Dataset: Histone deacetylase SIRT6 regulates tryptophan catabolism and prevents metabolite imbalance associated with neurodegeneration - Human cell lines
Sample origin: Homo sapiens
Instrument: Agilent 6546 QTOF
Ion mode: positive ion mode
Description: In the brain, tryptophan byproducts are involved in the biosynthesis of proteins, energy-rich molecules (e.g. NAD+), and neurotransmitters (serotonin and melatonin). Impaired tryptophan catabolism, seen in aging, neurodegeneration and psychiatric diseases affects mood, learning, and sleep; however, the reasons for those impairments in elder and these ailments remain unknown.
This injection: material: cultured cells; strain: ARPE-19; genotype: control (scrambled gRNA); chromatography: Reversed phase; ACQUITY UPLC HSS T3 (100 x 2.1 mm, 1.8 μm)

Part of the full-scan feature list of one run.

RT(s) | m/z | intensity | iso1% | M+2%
478 | 940.183 | 2.2e4 | - | -
478 | 715.060 | 2.1e4 | - | -
480 | 906.007 | 1.6e5 | - | -
480 | 905.825 | 1.4e5 | - | -
480 | 996.507 | 1.4e5 | - | -
480 | 906.098 | 1.3e5 | - | -
480 | 712.150 | 1.3e5 | - | -
480 | 996.307 | 1.3e5 | - | -
480 | 830.841 | 1.2e5 | - | -
480 | 906.189 | 1.1e5 | - | -
480 | 712.222 | 1.1e5 | - | -
480 | 711.865 | 9.9e4 | 54 | -
480 | 906.280 | 9.0e4 | - | -
480 | 766.468 | 8.8e4 | - | -
480 | 767.085 | 8.0e4 | - | -
480 | 664.674 | 7.7e4 | - | -
480 | 803.845 | 7.5e4 | 85 | -
480 | 996.808 | 7.4e4 | - | -
480 | 664.608 | 6.4e4 | - | -
480 | 664.741 | 6.3e4 | - | -
480 | 996.107 | 5.8e4 | 38 | -
480 | 906.372 | 5.4e4 | - | -
480 | 664.474 | 5.0e4 | 95 | -
480 | 766.392 | 5.0e4 | - | -
480 | 830.174 | 4.2e4 | - | -
480 | 705.056 | 3.6e4 | 78 | -
480 | 344.253 | 3.1e4 | - | -
480 | 664.408 | 2.9e4 | - | -
480 | 845.762 | 2.8e4 | 119 | -
480 | 711.722 | 2.8e4 | - | -
480 | 905.551 | 2.8e4 | - | -
480 | 768.467 | 2.6e4 | 106 | -
480 | 768.390 | 2.6e4 | - | -
480 | 664.942 | 2.4e4 | - | -
480 | 907.823 | 2.2e4 | - | -
480 | 712.509 | 1.9e4 | - | -
481 | 761.192 | 8.9e4 | - | -
481 | 712.436 | 3.2e4 | - | -
481 | 245.186 | 3.1e4 | - | -
482 | 910.164 | 1.6e5 | - | -
482 | 788.878 | 1.3e5 | - | -
482 | 788.744 | 8.2e4 | 122 | -
482 | 739.699 | 7.9e4 | - | -
482 | 739.761 | 7.5e4 | - | -
482 | 739.574 | 7.2e4 | - | -
482 | 739.636 | 7.1e4 | - | -
482 | 844.939 | 6.3e4 | - | -
482 | 789.212 | 6.2e4 | - | -
482 | 986.178 | 6.0e4 | - | -
482 | 739.887 | 5.8e4 | - | -
482 | 788.678 | 5.3e4 | - | -
482 | 739.511 | 4.8e4 | 58 | -
482 | 241.109 | 4.1e4 | - | -
482 | 846.795 | 4.0e4 | - | -
482 | 696.246 | 3.9e4 | - | -
482 | 845.656 | 3.6e4 | - | -
482 | 696.306 | 3.6e4 | - | -
482 | 906.462 | 3.5e4 | - | -
482 | 790.409 | 3.3e4 | - | -
482 | 846.652 | 3.3e4 | - | -
482 | 790.477 | 3.2e4 | - | -
482 | 951.064 | 3.1e4 | - | -
482 | 696.365 | 3.1e4 | - | -
482 | 696.187 | 3.1e4 | - | -
482 | 696.069 | 3.1e4 | - | -
482 | 739.448 | 3.0e4 | 131 | -
482 | 789.345 | 2.9e4 | - | -
482 | 846.939 | 2.9e4 | - | -
482 | 951.124 | 2.8e4 | - | -
482 | 790.344 | 2.8e4 | - | -
482 | 950.945 | 2.7e4 | - | -
482 | 950.887 | 2.7e4 | - | -
482 | 847.011 | 2.4e4 | - | -
482 | 696.425 | 2.2e4 | - | -
483 | 845.225 | 1.7e5 | - | -
483 | 845.154 | 1.6e5 | - | -
483 | 845.298 | 1.6e5 | - | -
483 | 788.944 | 1.5e5 | - | -
483 | 845.082 | 1.5e5 | - | -
483 | 845.368 | 1.3e5 | - | -
483 | 910.242 | 1.3e5 | - | -
483 | 789.011 | 1.2e5 | - | -
483 | 910.088 | 1.2e5 | - | -
483 | 910.011 | 1.2e5 | - | -
483 | 845.440 | 1.2e5 | - | -
483 | 910.320 | 1.2e5 | - | -
483 | 891.801 | 1.1e5 | 137 | -
483 | 788.811 | 1.1e5 | 89 | -
483 | 845.011 | 9.9e4 | 85 | -
483 | 933.473 | 9.4e4 | 67 | -
483 | 910.393 | 9.2e4 | - | -
483 | 985.845 | 7.8e4 | - | -
483 | 985.761 | 7.4e4 | 101 | -
483 | 910.473 | 7.2e4 | - | -
483 | 669.353 | 7.0e4 | 48 | -
483 | 845.583 | 6.4e4 | 39 | -
483 | 739.824 | 6.3e4 | - | -
483 | 910.555 | 5.9e4 | 49 | -
483 | 669.102 | 5.5e4 | 115 | -
483 | 985.677 | 5.2e4 | 154 | -
483 | 911.776 | 5.2e4 | - | -
483 | 789.279 | 4.7e4 | 62 | -
483 | 909.855 | 4.7e4 | - | -
483 | 934.764 | 4.2e4 | - | -
483 | 696.127 | 3.6e4 | - | -
483 | 846.724 | 3.6e4 | - | -
483 | 861.209 | 3.5e4 | - | -
483 | 934.890 | 3.5e4 | - | -
483 | 846.868 | 3.5e4 | - | -
483 | 985.593 | 3.3e4 | 251 | -
483 | 844.867 | 3.2e4 | - | -
483 | 860.978 | 3.0e4 | - | -
483 | 861.285 | 2.9e4 | - | -
483 | 934.943 | 2.8e4 | - | -
483 | 909.779 | 2.6e4 | - | -
483 | 912.087 | 2.3e4 | - | -
485 | 881.112 | 1.7e5 | - | -
485 | 933.355 | 1.6e5 | 46 | -
485 | 932.707 | 1.5e5 | - | -
485 | 881.056 | 1.3e5 | 109 | -
485 | 933.414 | 1.2e5 | 56 | -
485 | 992.499 | 1.1e5 | 70 | -
485 | 992.812 | 1.0e5 | 39 | -
485 | 932.645 | 1.0e5 | 27 | 50
485 | 881.001 | 9.8e4 | 184 | -
485 | 881.501 | 9.6e4 | - | -
485 | 991.814 | 8.9e4 | - | -
485 | 993.063 | 7.2e4 | 51 | -
485 | 238.045 | 7.2e4 | - | -
485 | 834.949 | 5.0e4 | - | -
485 | 834.896 | 4.8e4 | - | -
485 | 753.987 | 4.6e4 | - | -
485 | 934.589 | 4.6e4 | - | -
485 | 934.824 | 3.5e4 | - | -
485 | 861.132 | 3.5e4 | - | -
485 | 861.054 | 3.4e4 | - | -
485 | 835.054 | 3.4e4 | - | -
485 | 933.589 | 3.3e4 | - | -
485 | 932.556 | 3.1e4 | - | -
485 | 951.004 | 3.0e4 | - | -
485 | 997.182 | 3.0e4 | - | -
485 | 835.108 | 2.8e4 | - | -
485 | 860.899 | 2.6e4 | - | -
485 | 913.470 | 2.4e4 | - | -
485 | 835.161 | 2.2e4 | - | -
485 | 932.471 | 2.2e4 | - | -
486 | 992.561 | 1.4e5 | 24 | -
486 | 990.873 | 1.3e5 | 47 | 71
486 | 991.751 | 1.3e5 | 98 | -
486 | 881.446 | 1.1e5 | 20 | -
486 | 881.558 | 6.7e4 | - | -
486 | 880.945 | 5.6e4 | - | -
486 | 990.811 | 5.5e4 | - | -
486 | 660.130 | 5.3e4 | - | -
486 | 881.613 | 5.0e4 | - | -
486 | 834.844 | 4.5e4 | - | -
486 | 911.860 | 4.5e4 | - | -
486 | 934.707 | 4.4e4 | - | -
486 | 834.791 | 4.3e4 | - | -
486 | 835.001 | 4.0e4 | - | -
486 | 239.089 | 3.7e4 | - | -
486 | 932.584 | 3.3e4 | - | -
486 | 880.889 | 3.3e4 | - | -
486 | 834.737 | 3.2e4 | - | -
486 | 834.685 | 1.9e4 | - | -
487 | 997.371 | 6.7e4 | 40 | -
487 | 933.531 | 5.3e4 | 86 | -
488 | 910.689 | 1.0e5 | - | -
488 | 805.687 | 8.9e4 | - | -
488 | 748.246 | 7.1e4 | - | -
488 | 952.308 | 6.4e4 | 33 | -
488 | 951.992 | 6.4e4 | 35 | -
488 | 997.323 | 5.5e4 | 39 | -
488 | 997.613 | 4.7e4 | 48 | -
488 | 997.231 | 3.5e4 | - | -
488 | 698.564 | 2.8e4 | - | -
488 | 994.501 | 2.7e4 | - | -
488 | 698.530 | 2.6e4 | - | -
488 | 874.743 | 2.5e4 | - | -
488 | 838.354 | 2.2e4 | - | -
488 | 698.464 | 2.2e4 | - | -
488 | 839.672 | 2.0e4 | - | -
490 | 872.952 | 1.1e5 | 23 | -
490 | 241.108 | 5.6e4 | - | -
490 | 837.794 | 5.1e4 | - | -
490 | 722.618 | 5.1e4 | - | -
490 | 748.174 | 5.0e4 | - | -
490 | 838.274 | 4.2e4 | - | -
490 | 776.256 | 4.0e4 | - | -
490 | 748.532 | 3.5e4 | - | -
490 | 873.701 | 3.1e4 | 76 | -
490 | 952.447 | 3.1e4 | 61 | -
490 | 806.150 | 2.7e4 | 83 | -
490 | 776.736 | 2.6e4 | - | -
490 | 872.618 | 2.5e4 | - | -
490 | 839.753 | 2.5e4 | - | -
490 | 997.804 | 2.4e4 | - | -
490 | 749.067 | 2.0e4 | - | -
490 | 874.825 | 1.7e4 | - | -
491 | 226.105 | 1.3e5 | - | -
491 | 837.914 | 1.2e5 | 38 | -
491 | 775.995 | 1.2e5 | - | -
491 | 838.114 | 1.1e5 | - | -
491 | 910.906 | 9.1e4 | 32 | -
491 | 805.649 | 8.3e4 | - | -
491 | 910.950 | 8.2e4 | 32 | -
491 | 775.884 | 8.1e4 | 33 | -
491 | 952.265 | 7.9e4 | 37 | -
491 | 872.744 | 7.7e4 | 89 | -
491 | 997.421 | 7.1e4 | 34 | -
491 | 748.425 | 6.7e4 | - | -
491 | 838.235 | 5.7e4 | - | -
491 | 722.548 | 5.6e4 | - | -
491 | 806.034 | 5.3e4 | 51 | -
491 | 776.218 | 5.3e4 | - | -
491 | 872.660 | 4.9e4 | 84 | -
491 | 997.752 | 2.9e4 | - | -
491 | 997.677 | 2.3e4 | - | -
491 | 748.102 | 2.0e4 | 106 | -
492 | 837.995 | 1.4e5 | 23 | -
492 | 805.803 | 1.4e5 | 21 | -
492 | 872.869 | 1.3e5 | 30 | -
492 | 872.910 | 1.2e5 | - | -
492 | 775.959 | 1.2e5 | - | -
492 | 910.776 | 1.1e5 | - | -
492 | 910.863 | 1.1e5 | - | -
492 | 776.107 | 9.5e4 | - | -
492 | 952.128 | 9.5e4 | 30 | -
492 | 952.083 | 9.3e4 | 35 | -
492 | 872.785 | 9.1e4 | 43 | 25
492 | 748.353 | 8.8e4 | - | -
492 | 748.318 | 8.6e4 | - | -
492 | 952.220 | 8.4e4 | 35 | -
492 | 325.121 | 8.0e4 | - | -
492 | 952.037 | 7.9e4 | 35 | -
492 | 775.847 | 6.7e4 | 93 | -
492 | 910.602 | 6.4e4 | 51 | 32
492 | 748.460 | 6.2e4 | - | -
492 | 997.562 | 6.1e4 | 41 | -
492 | 997.514 | 6.0e4 | 45 | -
492 | 466.145 | 5.9e4 | - | -
492 | 873.119 | 5.0e4 | - | -
492 | 722.479 | 4.8e4 | - | -
492 | 722.514 | 4.7e4 | - | -
492 | 997.277 | 4.6e4 | - | -
492 | 806.687 | 4.5e4 | - | -
492 | 722.652 | 4.4e4 | - | -
492 | 997.659 | 3.9e4 | 46 | -
492 | 911.691 | 3.7e4 | 53 | -
492 | 748.138 | 3.4e4 | - | -
492 | 806.110 | 3.2e4 | 147 | -
492 | 776.773 | 3.0e4 | - | -
492 | 775.773 | 3.0e4 | - | -
492 | 722.721 | 2.9e4 | - | -
492 | 910.514 | 2.9e4 | - | -
492 | 698.497 | 2.6e4 | - | -
492 | 911.167 | 2.2e4 | - | -
492 | 776.698 | 2.2e4 | - | -
492 | 953.356 | 2.1e4 | - | -
492 | 807.455 | 2.1e4 | - | -
492 | 807.571 | 1.9e4 | - | -
492 | 838.395 | 1.8e4 | - | -
493 | 805.764 | 1.4e5 | 24 | -
493 | 838.035 | 1.4e5 | 23 | -
493 | 805.841 | 1.3e5 | 17 | -
493 | 776.033 | 1.3e5 | - | -
493 | 838.075 | 1.3e5 | 21 | -
493 | 805.879 | 1.2e5 | 18 | -
493 | 805.726 | 1.1e5 | 30 | -
493 | 910.819 | 1.1e5 | 32 | 16
493 | 872.827 | 1.0e5 | 36 | -
493 | 837.874 | 9.7e4 | 48 | -
493 | 952.175 | 9.7e4 | 34 | -
493 | 838.155 | 9.2e4 | - | -
493 | 910.643 | 8.4e4 | 45 | 25
493 | 837.834 | 8.3e4 | 47 | 26
493 | 838.194 | 7.5e4 | - | -
493 | 748.389 | 7.4e4 | - | -
493 | 748.210 | 6.4e4 | 32 | -
493 | 997.468 | 6.4e4 | 42 | -
493 | 872.702 | 5.7e4 | 142 | -
493 | 911.037 | 5.4e4 | - | -
493 | 748.496 | 5.2e4 | - | -
493 | 951.946 | 5.0e4 | 38 | -
493 | 838.794 | 3.7e4 | 60 | -
493 | 873.201 | 3.5e4 | - | -
493 | 776.809 | 3.2e4 | - | -
493 | 911.124 | 3.2e4 | - | -
493 | 776.847 | 3.2e4 | - | -
493 | 997.704 | 3.1e4 | - | -
493 | 838.753 | 3.1e4 | - | -
493 | 748.567 | 3.1e4 | - | -
493 | 838.713 | 2.6e4 | - | -
493 | 952.491 | 2.5e4 | - | -
493 | 951.854 | 2.4e4 | - | -
493 | 839.713 | 2.4e4 | - | -
493 | 874.659 | 2.3e4 | - | -
493 | 863.748 | 2.2e4 | - | -
493 | 873.244 | 2.1e4 | - | -
493 | 838.673 | 2.1e4 | - | -
493 | 839.632 | 2.1e4 | 83 | -
493 | 749.102 | 1.9e4 | - | -
493 | 837.712 | 1.8e4 | - | -
495 | 837.954 | 1.3e5 | 32 | -
495 | 910.732 | 1.2e5 | 33 | 18
495 | 805.918 | 1.1e5 | - | -
495 | 775.922 | 1.1e5 | 23 | -
495 | 776.070 | 1.0e5 | - | -
495 | 872.994 | 9.5e4 | 27 | -
495 | 805.957 | 8.7e4 | - | -
495 | 748.281 | 8.0e4 | - | -
495 | 805.995 | 7.3e4 | - | -
495 | 910.993 | 6.4e4 | 33 | -
495 | 722.583 | 5.5e4 | - | -
495 | 951.901 | 4.2e4 | - | -
495 | 806.648 | 4.0e4 | - | -
495 | 838.315 | 3.4e4 | - | -
495 | 805.572 | 3.3e4 | 134 | -
495 | 837.754 | 3.1e4 | - | -
495 | 722.444 | 3.1e4 | - | -
495 | 722.755 | 2.6e4 | - | -
495 | 776.292 | 2.6e4 | - | -
495 | 839.114 | 2.0e4 | - | -
495 | 776.330 | 1.9e4 | - | -
495 | 807.532 | 1.9e4 | - | -
495 | 722.375 | 1.8e4 | - | -
495 | 776.995 | 1.8e4 | - | -
496 | 805.610 | 5.4e4 | - | -
496 | 952.356 | 5.2e4 | - | -
496 | 911.080 | 4.1e4 | - | -
496 | 722.686 | 3.9e4 | - | -
496 | 874.615 | 2.6e4 | - | -
496 | 698.597 | 2.2e4 | - | -
496 | 722.790 | 1.9e4 | - | -
497 | 775.810 | 4.2e4 | 200 | -
497 | 698.398 | 1.8e4 | - | -
497 | 911.213 | 1.8e4 | - | -
498 | 186.112 | 6.3e4 | - | -
500 | 157.086 | 4.4e4 | - | -
500 | 307.114 | 3.6e4 | - | -
500 | 866.465 | 2.4e4 | - | -
500 | 267.121 | 1.8e4 | - | -
501 | 573.203 | 6.9e4 | - | -
501 | 374.170 | 6.9e4 | - | -
501 | 160.042 | 6.0e4 | - | -
501 | 483.153 | 4.1e4 | - | -
501 | 664.170 | 3.8e4 | - | -
501 | 396.152 | 3.0e4 | - | -
501 | 194.117 | 1.9e4 | - | -
502 | 272.185 | 7.6e4 | - | -
502 | 451.830 | 2.9e4 | - | -
502 | 239.236 | 1.8e4 | - | -
503 | 185.115 | 3.2e4 | - | -
503 | 206.055 | 1.8e4 | - | -
505 | 165.088 | 5.3e4 | - | -
505 | 143.106 | 5.1e4 | - | -
505 | 150.127 | 3.5e4 | - | -
505 | 265.104 | 3.2e4 | - | -
505 | 104.107 | 2.2e4 | - | -
505 | 102.055 | 1.8e4 | - | -
506 | 116.107 | 9.2e4 | - | -
506 | 126.022 | 2.0e4 | - | -
507 | 273.167 | 1.1e5 | 15 | -
507 | 481.174 | 1.1e5 | - | -
507 | 251.185 | 2.5e4 | - | -
507 | 253.104 | 2.0e4 | - | -
508 | 86.096 | 2.4e4 | - | -
510 | 80.948 | 3.6e4 | - | -
510 | 162.112 | 3.3e4 | - | -
510 | 280.960 | 3.0e4 | - | -
510 | 125.986 | 2.4e4 | - | -
510 | 72.081 | 2.4e4 | - | -
511 | 515.168 | 1.3e5 | 27 | -
511 | 156.042 | 4.7e4 | - | -
511 | 868.240 | 2.5e4 | 93 | -
511 | 151.035 | 2.0e4 | - | -
511 | 301.975 | 1.8e4 | - | -
512 | 90.976 | 7.6e4 | - | -
512 | 208.096 | 7.2e4 | - | -
512 | 122.060 | 5.0e4 | - | -
512 | 607.921 | 1.8e4 | - | -
513 | 138.054 | 4.6e4 | - | -
513 | 137.059 | 4.2e4 | - | -
513 | 223.094 | 3.5e4 | - | -
513 | 182.985 | 2.5e4 | - | -
513 | 805.572 | 1.9e4 | - | -
515 | 172.042 | 1.0e5 | - | -
516 | 448.186 | 9.5e4 | - | -
516 | 285.130 | 5.1e4 | - | -
516 | 229.141 | 4.7e4 | - | -
516 | 353.090 | 4.6e4 | - | -
516 | 361.082 | 2.3e4 | - | -
516 | 281.136 | 1.8e4 | - | -
517 | 655.200 | 9.7e4 | - | -
517 | 159.138 | 7.9e4 | - | -
517 | 260.089 | 7.1e4 | - | -
517 | 399.026 | 4.7e4 | - | -
517 | 220.096 | 4.3e4 | - | -
517 | 430.200 | 3.4e4 | - | -
517 | 238.035 | 3.0e4 | - | -
